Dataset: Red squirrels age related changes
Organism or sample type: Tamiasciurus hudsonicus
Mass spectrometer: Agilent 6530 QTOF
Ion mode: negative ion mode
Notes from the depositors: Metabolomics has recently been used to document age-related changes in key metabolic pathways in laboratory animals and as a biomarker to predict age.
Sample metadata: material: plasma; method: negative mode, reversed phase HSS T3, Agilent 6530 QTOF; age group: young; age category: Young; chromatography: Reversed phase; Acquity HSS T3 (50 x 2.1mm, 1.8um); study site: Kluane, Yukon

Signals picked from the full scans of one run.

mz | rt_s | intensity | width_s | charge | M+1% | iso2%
907.674 | 1365 | 2.5e3 | 3 | - | - | -
353.200 | 1365 | 2.5e3 | 3 | - | - | -
713.469 | 1365 | 2.0e3 | 3 | - | - | -
980.663 | 1365 | 1.9e3 | 3 | 1 | 62 | -
437.320 | 1365 | 1.5e3 | 3 | - | - | -
436.124 | 1366 | 7.7e3 | 3 | - | - | -
920.647 | 1366 | 7.2e3 | 3 | 1 | 78 | -
661.400 | 1366 | 7.1e3 | 4 | - | - | -
862.553 | 1366 | 6.5e3 | 8 | 1 | 41 | 16
700.400 | 1366 | 5.9e3 | 4 | 1 | 56 | 26
466.167 | 1366 | 5.7e3 | 4 | 1 | 35 | -
191.860 | 1366 | 5.6e3 | 2 | - | - | -
193.857 | 1366 | 4.9e3 | 2 | - | - | -
662.393 | 1366 | 4.7e3 | 4 | - | - | -
438.122 | 1366 | 4.6e3 | 3 | 1 | 38 | -
442.155 | 1366 | 4.6e3 | 4 | 1 | 38 | 41
945.643 | 1366 | 4.3e3 | 4 | 1 | 51 | -
663.399 | 1366 | 4.1e3 | 5 | - | - | -
215.032 | 1366 | 3.9e3 | 3 | - | - | -
877.659 | 1366 | 3.6e3 | 3 | - | - | -
444.070 | 1366 | 3.5e3 | 2 | - | - | -
370.242 | 1366 | 3.4e3 | 3 | - | - | -
396.142 | 1366 | 3.4e3 | 3 | - | - | -
614.506 | 1366 | 2.4e3 | 3 | - | - | -
680.387 | 1366 | 2.1e3 | 4 | - | - | -
441.304 | 1366 | 2.1e3 | 3 | 1 | 44 | -
491.346 | 1366 | 2.0e3 | 4 | - | - | -
195.811 | 1366 | 1.9e3 | 2 | - | - | -
964.628 | 1366 | 1.7e3 | 3 | - | - | -
725.579 | 1366 | 1.7e3 | 2 | - | - | -
682.389 | 1366 | 1.6e3 | 2 | - | - | -
467.332 | 1366 | 1.6e3 | 6 | - | - | -
197.808 | 1366 | 1.6e3 | 2 | - | - | -
934.636 | 1366 | 1.6e3 | 3 | 1 | 85 | -
425.327 | 1366 | 1.6e3 | 5 | - | - | -
423.232 | 1366 | 1.0e4 | 3 | - | - | -
443.317 | 1366 | 8.5e3 | 5 | 1 | 31 | -
455.244 | 1366 | 8.4e3 | 4 | - | - | -
689.473 | 1366 | 7.9e3 | 3 | - | - | -
883.676 | 1366 | 6.7e3 | 3 | 1 | 66 | -
379.265 | 1366 | 5.9e3 | 3 | - | - | -
584.351 | 1366 | 4.6e3 | 4 | 1 | 40 | -
658.392 | 1366 | 4.6e3 | 4 | - | - | -
719.524 | 1366 | 3.8e3 | 3 | - | - | -
459.292 | 1366 | 3.8e3 | 3 | - | - | -
425.226 | 1366 | 3.7e3 | 3 | - | - | -
153.869 | 1366 | 3.5e3 | 3 | - | - | -
456.141 | 1366 | 3.5e3 | 4 | 1 | 39 | 49
659.396 | 1366 | 3.4e3 | 4 | 1 | 46 | -
936.634 | 1366 | 3.3e3 | 3 | 1 | 62 | -
951.657 | 1366 | 3.2e3 | 4 | 1 | 63 | -
640.409 | 1366 | 3.1e3 | 3 | - | - | -
155.865 | 1366 | 2.5e3 | 3 | - | - | -
733.539 | 1366 | 2.2e3 | 4 | 1 | 51 | -
732.426 | 1366 | 1.9e3 | 4 | - | - | -
407.170 | 1366 | 1.8e3 | 4 | - | - | -
494.109 | 1366 | 1.8e3 | 3 | - | - | -
488.162 | 1366 | 1.7e3 | 4 | - | - | -
991.692 | 1366 | 1.7e3 | 2 | - | - | -
492.116 | 1366 | 1.6e3 | 2 | - | - | -
450.172 | 1366 | 1.6e3 | 5 | - | - | -
425.157 | 1366 | 1.6e3 | 4 | - | - | -
293.180 | 1366 | 1.5e3 | 4 | - | - | -
102.935 | 1366 | 1.5e3 | 4 | - | - | -
502.175 | 1366 | 1.5e3 | 5 | - | - | -
415.208 | 1367 | 1.1e4 | 5 | 1 | 24 | -
405.174 | 1367 | 4.1e3 | 4 | - | - | -
694.429 | 1367 | 4.0e3 | 4 | 1 | 56 | -
503.269 | 1367 | 3.9e3 | 3 | - | - | -
750.412 | 1367 | 3.5e3 | 3 | - | - | -
717.434 | 1367 | 3.2e3 | 4 | 1 | 55 | -
639.419 | 1367 | 3.1e3 | 4 | - | - | -
445.212 | 1367 | 2.8e3 | 5 | - | - | -
433.171 | 1367 | 2.3e3 | 5 | - | - | -
746.435 | 1367 | 2.2e3 | 4 | 1 | 61 | -
707.412 | 1367 | 1.9e3 | 5 | - | - | -
414.129 | 1367 | 1.9e3 | 3 | - | - | -
751.430 | 1367 | 1.9e3 | 3 | - | - | -
672.425 | 1367 | 1.7e3 | 5 | - | - | -
752.413 | 1367 | 1.7e3 | 4 | - | - | -
698.622 | 1367 | 1.6e3 | 5 | 1 | 56 | 53
708.436 | 1367 | 3.6e3 | 2 | 1 | 65 | -
409.188 | 1367 | 3.6e3 | 5 | - | - | -
753.419 | 1368 | 3.8e3 | 5 | 1 | 54 | 48
367.161 | 1368 | 2.9e3 | 3 | - | - | -
630.397 | 1368 | 2.6e3 | 3 | - | - | -
483.197 | 1368 | 2.4e3 | 6 | - | - | -
394.182 | 1368 | 1.9e3 | 6 | - | - | -
386.133 | 1368 | 1.9e3 | 3 | - | - | -
997.677 | 1368 | 1.6e3 | 6 | - | - | -
570.451 | 1368 | 1.5e3 | 3 | - | - | -
335.220 | 1369 | 5.4e3 | 3 | - | - | -
674.423 | 1369 | 4.6e3 | 3 | 1 | 56 | -
427.164 | 1369 | 4.1e3 | 5 | - | - | -
925.630 | 1369 | 4.0e3 | 3 | 1 | 71 | 36
408.162 | 1369 | 3.9e3 | 6 | - | - | -
849.399 | 1369 | 3.1e3 | 4 | 1 | 57 | -
313.234 | 1369 | 2.6e3 | 4 | - | - | -
599.506 | 1369 | 2.5e3 | 3 | - | - | -
763.449 | 1369 | 2.4e3 | 2 | - | - | -
839.683 | 1369 | 2.4e3 | 3 | - | - | -
417.142 | 1369 | 2.2e3 | 3 | 1 | 33 | 74
614.519 | 1369 | 2.0e3 | 3 | - | - | -
570.361 | 1369 | 1.8e3 | 4 | - | - | -
355.321 | 1369 | 4.3e3 | 3 | - | - | -
487.319 | 1369 | 3.8e3 | 3 | 1 | 37 | 40
440.186 | 1369 | 2.4e3 | 4 | 1 | 39 | -
542.341 | 1369 | 1.9e3 | 3 | - | - | -
369.298 | 1370 | 1.1e4 | 3 | 1 | 25 | -
552.367 | 1370 | 6.2e3 | 3 | 1 | 31 | -
532.304 | 1370 | 3.4e3 | 2 | - | - | -
522.273 | 1370 | 1.8e3 | 3 | - | - | -
540.330 | 1370 | 1.5e3 | 5 | 1 | 52 | -
467.317 | 1370 | 7.0e3 | 3 | - | - | -
429.166 | 1370 | 2.0e3 | 6 | - | - | -
566.346 | 1370 | 1.8e3 | 11 | - | - | -
572.345 | 1371 | 8.2e3 | 4 | - | - | -
299.259 | 1371 | 7.6e3 | 3 | - | - | -
379.271 | 1371 | 4.6e3 | 6 | - | - | -
494.326 | 1371 | 4.2e3 | 3 | - | - | -
421.328 | 1371 | 1.5e3 | 7 | - | - | -
662.418 | 1371 | 2.4e3 | 2 | - | - | -
283.264 | 1371 | 1.9e3 | 5 | - | - | -
789.468 | 1371 | 1.4e3 | 3 | - | - | -
557.448 | 1372 | 1.5e3 | 3 | - | - | -
511.363 | 1372 | 4.5e3 | 5 | - | - | -
370.235 | 1372 | 2.7e3 | 4 | - | - | -
635.432 | 1372 | 1.8e3 | 4 | - | - | -
495.368 | 1373 | 1.0e4 | 3 | 1 | 31 | -
823.633 | 1373 | 7.3e3 | 3 | 1 | 51 | 68
607.459 | 1373 | 7.1e3 | 4 | 1 | 38 | -
873.644 | 1373 | 5.7e3 | 3 | 1 | 49 | -
534.335 | 1373 | 5.6e3 | 3 | - | - | -
610.393 | 1373 | 5.4e3 | 3 | - | - | -
613.400 | 1373 | 5.4e3 | 5 | 1 | 40 | 55
442.167 | 1373 | 4.9e3 | 5 | 1 | 45 | -
432.139 | 1373 | 4.8e3 | 3 | - | - | -
751.607 | 1373 | 4.7e3 | 3 | - | - | -
848.655 | 1373 | 4.7e3 | 4 | 1 | 72 | -
670.430 | 1373 | 4.7e3 | 4 | - | - | -
541.375 | 1373 | 4.6e3 | 3 | - | - | -
611.401 | 1373 | 4.1e3 | 3 | - | - | -
663.413 | 1373 | 4.1e3 | 3 | 1 | 34 | 33
591.422 | 1373 | 3.7e3 | 3 | - | - | -
338.158 | 1373 | 2.7e3 | 7 | - | - | -
353.305 | 1373 | 2.6e3 | 4 | - | - | -
381.107 | 1373 | 2.4e3 | 4 | - | - | -
593.419 | 1373 | 2.3e3 | 3 | - | - | -
628.396 | 1373 | 2.3e3 | 4 | - | - | -
155.865 | 1373 | 2.2e3 | 3 | - | - | -
535.329 | 1373 | 2.2e3 | 3 | - | - | -
390.130 | 1373 | 2.2e3 | 3 | - | - | -
778.587 | 1373 | 2.1e3 | 3 | - | - | -
891.619 | 1373 | 2.1e3 | 4 | 1 | 63 | 61
636.419 | 1373 | 1.9e3 | 4 | - | - | -
423.344 | 1373 | 1.8e3 | 3 | - | - | -
706.410 | 1373 | 1.7e3 | 4 | 1 | 72 | -
382.177 | 1373 | 1.7e3 | 4 | - | - | -
431.195 | 1373 | 1.6e3 | 4 | - | - | -
612.396 | 1373 | 1.6e3 | 4 | - | - | -
450.166 | 1373 | 1.5e3 | 5 | - | - | -
590.477 | 1373 | 1.5e3 | 3 | - | - | -
515.352 | 1373 | 1.1e4 | 3 | 1 | 34 | 39
479.374 | 1373 | 1.0e4 | 3 | 1 | 39 | -
583.468 | 1373 | 1.0e4 | 3 | 1 | 44 | -
554.383 | 1373 | 9.0e3 | 4 | 1 | 37 | -
416.077 | 1373 | 8.9e3 | 2 | - | - | -
777.465 | 1373 | 8.7e3 | 3 | 1 | 50 | -
325.190 | 1373 | 8.5e3 | 4 | - | - | -
418.072 | 1373 | 8.4e3 | 3 | - | - | -
987.698 | 1373 | 8.0e3 | 3 | 1 | 64 | 27
412.125 | 1373 | 7.2e3 | 3 | 1 | 28 | 67
418.158 | 1373 | 7.2e3 | 4 | - | - | -
669.427 | 1373 | 6.7e3 | 4 | - | - | -
811.677 | 1373 | 6.3e3 | 3 | 1 | 53 | -
652.407 | 1373 | 6.0e3 | 4 | 1 | 62 | 29
644.412 | 1373 | 5.5e3 | 4 | 1 | 63 | -
191.860 | 1373 | 5.1e3 | 2 | - | - | -
393.290 | 1373 | 5.0e3 | 9 | - | - | -
400.158 | 1373 | 4.5e3 | 4 | - | - | -
381.178 | 1373 | 4.4e3 | 4 | - | - | -
193.858 | 1373 | 4.2e3 | 2 | - | - | -
372.142 | 1373 | 4.0e3 | 3 | 1 | 35 | -
688.436 | 1373 | 3.8e3 | 4 | 1 | 64 | -
363.209 | 1373 | 3.8e3 | 3 | - | - | -
879.663 | 1373 | 3.8e3 | 3 | 1 | 66 | -
424.149 | 1373 | 3.7e3 | 4 | - | - | -
215.033 | 1373 | 3.6e3 | 3 | - | - | -
502.179 | 1373 | 3.2e3 | 3 | - | - | -
805.658 | 1373 | 3.2e3 | 3 | 1 | 55 | -
592.412 | 1373 | 3.1e3 | 4 | - | - | -
863.573 | 1373 | 3.1e3 | 4 | - | - | -
420.156 | 1373 | 3.0e3 | 3 | - | - | -
153.868 | 1373 | 3.0e3 | 3 | - | - | -
483.326 | 1373 | 2.7e3 | 3 | - | - | -
435.328 | 1373 | 2.7e3 | 4 | - | - | -
661.523 | 1373 | 2.6e3 | 2 | - | - | -
353.172 | 1373 | 2.6e3 | 4 | - | - | -
728.398 | 1373 | 2.5e3 | 4 | 1 | 51 | -
727.400 | 1373 | 2.3e3 | 4 | - | - | -
664.414 | 1373 | 2.2e3 | 4 | 1 | 60 | -
947.652 | 1373 | 2.2e3 | 4 | 1 | 69 | -
469.334 | 1373 | 2.0e3 | 4 | - | - | -
371.228 | 1373 | 2.0e3 | 3 | - | - | -
504.174 | 1373 | 2.0e3 | 3 | - | - | -
131.047 | 1373 | 2.0e3 | 12 | - | - | -
898.663 | 1373 | 1.9e3 | 3 | 1 | 74 | -
439.331 | 1373 | 1.9e3 | 4 | - | - | -
633.407 | 1373 | 1.8e3 | 9 | - | - | -
624.429 | 1373 | 1.7e3 | 5 | - | - | -
629.413 | 1373 | 1.6e3 | 2 | - | - | -
719.447 | 1373 | 1.6e3 | 3 | - | - | -
422.154 | 1373 | 1.6e3 | 4 | - | - | -
941.636 | 1373 | 1.5e3 | 4 | - | - | -
632.394 | 1373 | 1.5e3 | 3 | - | - | -
387.208 | 1374 | 5.7e3 | 2 | - | - | -
668.413 | 1374 | 4.8e3 | 3 | - | - | -
385.185 | 1374 | 4.4e3 | 5 | 1 | 32 | -
459.196 | 1374 | 3.1e3 | 5 | - | - | -
722.439 | 1374 | 2.9e3 | 4 | 1 | 64 | 43
726.398 | 1374 | 2.8e3 | 4 | - | - | -
448.150 | 1374 | 2.8e3 | 3 | - | - | -
437.323 | 1374 | 2.2e3 | 4 | - | - | -
321.209 | 1374 | 2.2e3 | 7 | - | - | -
449.164 | 1374 | 2.1e3 | 9 | - | - | -
739.443 | 1374 | 2.0e3 | 4 | - | - | -
434.139 | 1374 | 1.9e3 | 3 | - | - | -
499.364 | 1374 | 1.9e3 | 4 | - | - | -
923.666 | 1374 | 1.6e3 | 2 | - | - | -
381.429 | 1374 | 1.5e3 | 4 | - | - | -
102.933 | 1374 | 1.5e3 | 4 | - | - | -
863.412 | 1374 | 4.6e3 | 4 | 1 | 56 | -
684.443 | 1374 | 4.4e3 | 4 | 1 | 58 | -
599.359 | 1374 | 4.3e3 | 7 | 1 | 35 | -
783.434 | 1374 | 1.9e3 | 4 | - | - | -
464.182 | 1374 | 1.8e3 | 10 | - | - | -
659.409 | 1374 | 1.6e3 | 7 | - | - | -
603.372 | 1375 | 3.0e3 | 6 | - | - | -
737.423 | 1375 | 1.9e3 | 6 | - | - | -
385.102 | 1375 | 1.9e3 | 4 | - | - | -
795.438 | 1375 | 1.6e3 | 3 | - | - | -
403.164 | 1375 | 5.1e3 | 2 | - | - | -
384.162 | 1375 | 4.9e3 | 5 | - | - | -
405.170 | 1375 | 3.6e3 | 4 | 1 | 41 | -
393.139 | 1375 | 3.5e3 | 7 | - | - | -
403.263 | 1375 | 3.3e3 | 3 | 1 | 37 | -
383.106 | 1375 | 3.2e3 | 4 | - | - | -
880.593 | 1375 | 2.9e3 | 2 | - | - | -
395.133 | 1375 | 2.4e3 | 6 | - | - | -
621.423 | 1376 | 2.7e3 | 2 | - | - | -
711.453 | 1377 | 3.3e3 | 6 | 1 | 61 | -
609.474 | 1377 | 3.0e3 | 4 | - | - | -
595.343 | 1377 | 7.7e3 | 4 | - | - | -
134.893 | 1377 | 6.9e3 | 52 | 1 | 18 | -
426.172 | 1377 | 5.3e3 | 5 | 1 | 41 | -
643.444 | 1377 | 4.9e3 | 4 | - | - | -
485.212 | 1377 | 2.7e3 | 7 | - | - | -
502.175 | 1377 | 2.6e3 | 4 | - | - | -
409.185 | 1377 | 2.2e3 | 6 | - | - | -
753.413 | 1377 | 2.2e3 | 5 | - | - | -
633.423 | 1377 | 2.1e3 | 3 | - | - | -
714.437 | 1377 | 1.9e3 | 7 | - | - | -
749.453 | 1377 | 1.9e3 | 9 | - | - | -
408.194 | 1377 | 1.6e3 | 4 | - | - | -
551.374 | 1377 | 1.5e3 | 4 | - | - | -
791.481 | 1378 | 8.4e3 | 3 | 1 | 44 | -
662.425 | 1378 | 7.4e3 | 4 | - | - | -
926.705 | 1378 | 7.4e3 | 4 | 1 | 73 | 33
471.348 | 1378 | 7.1e3 | 3 | - | - | -
704.431 | 1378 | 7.1e3 | 4 | 1 | 61 | 27
191.860 | 1378 | 6.9e3 | 3 | - | - | -
957.710 | 1378 | 6.9e3 | 4 | 1 | 66 | 30
883.706 | 1378 | 6.2e3 | 3 | 1 | 70 | -
468.181 | 1378 | 5.7e3 | 6 | 1 | 45 | 16
215.032 | 1378 | 5.2e3 | 4 | - | - | -
613.520 | 1378 | 5.1e3 | 4 | 1 | 47 | 57
461.314 | 1378 | 4.6e3 | 4 | 1 | 30 | -
447.348 | 1378 | 4.4e3 | 3 | 1 | 32 | -
367.244 | 1378 | 4.2e3 | 5 | 1 | 31 | -
379.174 | 1378 | 4.1e3 | 4 | - | - | -
715.445 | 1378 | 3.4e3 | 5 | 1 | 49 | 24
407.123 | 1378 | 3.3e3 | 4 | 1 | 38 | 91
305.180 | 1378 | 3.1e3 | 3 | - | - | -
591.459 | 1378 | 3.0e3 | 3 | - | - | -
326.188 | 1378 | 2.9e3 | 4 | - | - | -
179.056 | 1378 | 2.9e3 | 5 | - | - | -
843.637 | 1378 | 2.8e3 | 3 | - | - | -
684.420 | 1378 | 2.7e3 | 4 | - | - | -
727.607 | 1378 | 2.6e3 | 4 | 1 | 47 | -
411.344 | 1378 | 2.5e3 | 3 | - | - | -
423.339 | 1378 | 2.2e3 | 4 | - | - | -
217.030 | 1378 | 2.0e3 | 4 | - | - | -
110.976 | 1378 | 2.0e3 | 4 | - | - | -
525.381 | 1378 | 2.0e3 | 3 | - | - | -
441.252 | 1378 | 2.0e3 | 5 | - | - | -
435.346 | 1378 | 1.9e3 | 4 | - | - | -
380.173 | 1378 | 1.8e3 | 4 | - | - | -
857.526 | 1378 | 1.8e3 | 11 | - | - | -
686.417 | 1378 | 1.7e3 | 4 | - | - | -
391.462 | 1378 | 1.5e3 | 7 | - | - | -
615.415 | 1378 | 1.5e3 | 4 | - | - | -
444.172 | 1378 | 8.3e3 | 4 | 1 | 38 | 44
665.431 | 1378 | 6.8e3 | 6 | 1 | 46 | 57
721.462 | 1378 | 6.5e3 | 4 | 1 | 52 | -
193.857 | 1378 | 6.1e3 | 3 | - | - | -
458.154 | 1378 | 5.4e3 | 5 | 1 | 39 | 49
951.692 | 1378 | 5.4e3 | 4 | 1 | 61 | 22
589.445 | 1378 | 5.3e3 | 5 | 1 | 51 | -
663.428 | 1378 | 5.2e3 | 4 | - | - | -
321.220 | 1378 | 4.8e3 | 4 | - | - | -
446.086 | 1378 | 4.7e3 | 3 | - | - | -
655.408 | 1378 | 4.1e3 | 6 | 1 | 48 | 69
680.430 | 1378 | 2.9e3 | 5 | 1 | 67 | 62
969.666 | 1378 | 2.9e3 | 4 | 1 | 67 | 59
455.351 | 1378 | 2.6e3 | 3 | - | - | -
688.455 | 1378 | 2.2e3 | 5 | 1 | 45 | -
940.683 | 1378 | 2.1e3 | 3 | 1 | 83 | 50
195.853 | 1378 | 2.1e3 | 3 | - | - | -
685.421 | 1378 | 2.1e3 | 4 | - | - | -
995.713 | 1378 | 2.1e3 | 4 | 1 | 52 | -
694.431 | 1378 | 2.0e3 | 5 | - | - | -
676.457 | 1378 | 1.9e3 | 5 | - | - | -
899.676 | 1378 | 1.7e3 | 3 | - | - | -
750.445 | 1378 | 1.6e3 | 5 | - | - | -
593.469 | 1378 | 1.6e3 | 3 | - | - | -
950.673 | 1378 | 1.5e3 | 3 | - | - | -
789.457 | 1378 | 1.5e3 | 3 | - | - | -
478.330 | 1378 | 1.5e3 | 5 | - | - | -
832.643 | 1379 | 5.9e3 | 3 | 1 | 55 | -
398.159 | 1379 | 4.7e3 | 4 | - | - | -
508.339 | 1379 | 3.9e3 | 2 | - | - | -
644.441 | 1379 | 3.8e3 | 4 | - | - | -
748.448 | 1379 | 3.3e3 | 5 | - | - | -
752.408 | 1379 | 3.3e3 | 4 | - | - | -
395.279 | 1379 | 3.3e3 | 3 | - | - | -
153.869 | 1379 | 3.2e3 | 4 | - | - | -
645.441 | 1379 | 2.8e3 | 4 | - | - | -
754.406 | 1379 | 2.8e3 | 5 | - | - | -
900.644 | 1379 | 2.5e3 | 3 | - | - | -
416.145 | 1379 | 2.5e3 | 4 | - | - | -
435.184 | 1379 | 2.5e3 | 6 | - | - | -
509.352 | 1379 | 1.5e3 | 3 | - | - | -
856.536 | 1379 | 1.5e3 | 10 | - | - | -
755.524 | 1379 | 1.1e4 | 3 | 1 | 58 | 21
596.391 | 1379 | 9.9e3 | 3 | - | - | -
809.447 | 1379 | 5.2e3 | 3 | 1 | 63 | 53
710.462 | 1379 | 3.5e3 | 4 | - | - | -
819.476 | 1379 | 2.2e3 | 5 | - | - | -
877.428 | 1379 | 1.7e3 | 6 | 1 | 78 | -
503.176 | 1379 | 1.5e3 | 6 | - | - | -
586.365 | 1380 | 2.4e3 | 3 | - | - | -
696.440 | 1380 | 1.5e3 | 6 | 1 | 64 | -
396.199 | 1380 | 1.9e3 | 6 | - | - | -
475.184 | 1380 | 1.8e3 | 5 | - | - | -
905.420 | 1380 | 1.7e3 | 3 | - | - | -
495.369 | 1381 | 8.8e3 | 3 | 1 | 33 | 12
410.176 | 1381 | 5.9e3 | 4 | - | - | -
411.200 | 1381 | 4.1e3 | 4 | - | - | -
431.182 | 1381 | 3.0e3 | 5 | - | - | -
479.194 | 1381 | 2.5e3 | 4 | - | - | -
607.390 | 1381 | 1.9e3 | 5 | - | - | -
419.153 | 1381 | 4.8e3 | 3 | - | - | -
421.150 | 1381 | 3.2e3 | 4 | 1 | 24 | -
553.197 | 1381 | 1.6e3 | 2 | - | - | -
599.188 | 1381 | 1.5e3 | 2 | - | - | -
429.180 | 1382 | 7.6e3 | 4 | - | - | -
678.455 | 1383 | 3.6e3 | 5 | 1 | 68 | -
622.413 | 1383 | 3.3e3 | 3 | 1 | 50 | -
613.413 | 1383 | 2.1e3 | 4 | - | - | -
641.442 | 1383 | 1.6e3 | 2 | - | - | -
634.423 | 1383 | 1.4e3 | 7 | - | - | -
337.234 | 1383 | 7.3e3 | 3 | 1 | 19 | -
442.203 | 1383 | 6.3e3 | 3 | - | - | -
615.537 | 1383 | 4.8e3 | 3 | - | - | -
369.177 | 1383 | 4.1e3 | 3 | - | - | -
393.290 | 1383 | 3.9e3 | 7 | - | - | -
398.178 | 1383 | 3.5e3 | 4 | - | - | -
388.149 | 1383 | 2.9e3 | 3 | - | - | -
315.254 | 1383 | 2.6e3 | 3 | - | - | -
432.178 | 1383 | 2.0e3 | 4 | - | - | -
370.180 | 1383 | 2.0e3 | 3 | - | - | -
667.457 | 1383 | 1.9e3 | 3 | - | - | -
418.186 | 1383 | 1.5e3 | 3 | - | - | -
834.547 | 1384 | 5.2e3 | 5 | 1 | 47 | 19
456.195 | 1384 | 2.3e3 | 4 | - | - | -
405.218 | 1384 | 2.2e3 | 5 | - | - | -
436.190 | 1384 | 2.9e3 | 4 | - | - | -
426.166 | 1384 | 2.3e3 | 4 | 1 | 45 | -
704.469 | 1384 | 2.3e3 | 3 | - | - | -
457.196 | 1384 | 1.9e3 | 4 | - | - | -
824.502 | 1384 | 1.7e3 | 5 | - | - | -
705.471 | 1384 | 1.7e3 | 4 | - | - | -
365.223 | 1384 | 1.7e3 | 2 | - | - | -
375.252 | 1385 | 5.3e3 | 4 | 1 | 24 | -
343.241 | 1385 | 3.0e3 | 4 | - | - | -
653.552 | 1385 | 2.6e3 | 3 | 1 | 61 | -
447.164 | 1385 | 1.9e3 | 5 | - | - | -
480.219 | 1385 | 4.7e3 | 4 | 1 | 45 | -
455.198 | 1385 | 4.2e3 | 4 | - | - | -
384.255 | 1385 | 1.8e3 | 2 | 1 | 42 | -
